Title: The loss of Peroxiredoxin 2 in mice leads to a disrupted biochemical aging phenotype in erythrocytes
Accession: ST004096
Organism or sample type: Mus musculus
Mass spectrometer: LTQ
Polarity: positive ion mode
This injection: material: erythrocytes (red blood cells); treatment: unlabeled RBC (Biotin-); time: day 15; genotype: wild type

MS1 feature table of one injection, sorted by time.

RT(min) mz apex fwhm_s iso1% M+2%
6.23 640.0 1.9e4 5 - -
6.23 798.4 1.9e4 6 - -
6.23 535.5 1.8e4 6 - -
6.23 661.0 1.3e4 3 - -
6.23 760.6 1.3e4 5 - -
6.23 759.2 1.2e4 3 - -
6.23 371.2 1.2e4 4 - -
6.23 673.9 9.1e3 4 - -
6.23 554.0 8.6e3 2 - -
6.24 479.2 5.0e4 8 - -
6.24 440.2 4.3e4 5 - -
6.24 862.8 3.2e4 5 - -
6.24 271.1 3.0e4 3 - -
6.24 382.1 2.9e4 7 - -
6.24 482.0 2.7e4 5 - -
6.24 890.7 2.6e4 3 - -
6.24 189.0 2.6e4 17 - -
6.24 344.2 2.5e4 3 - -
6.24 415.2 2.3e4 11 - -
6.24 843.3 2.3e4 4 - -
6.24 848.0 2.1e4 3 - -
6.24 451.2 1.9e4 11 - -
6.24 530.8 1.7e4 6 - -
6.24 514.2 1.6e4 4 - -
6.24 741.4 1.6e4 7 - -
6.24 611.2 1.5e4 8 - -
6.24 869.3 1.3e4 4 - -
6.24 686.7 1.3e4 4 - -
6.24 560.4 1.2e4 4 - -
6.24 252.3 1.1e4 2 - -
6.24 614.3 1.1e4 4 - -
6.24 615.3 1.1e4 5 - -
6.24 895.8 1.1e4 3 - -
6.25 384.3 4.4e4 3 - -
6.25 468.2 3.8e4 5 - -
6.25 827.0 3.7e4 4 - -
6.25 826.2 3.6e4 3 - -
6.25 432.5 3.6e4 5 - -
6.25 333.9 3.0e4 3 - -
6.25 450.2 2.9e4 5 - -
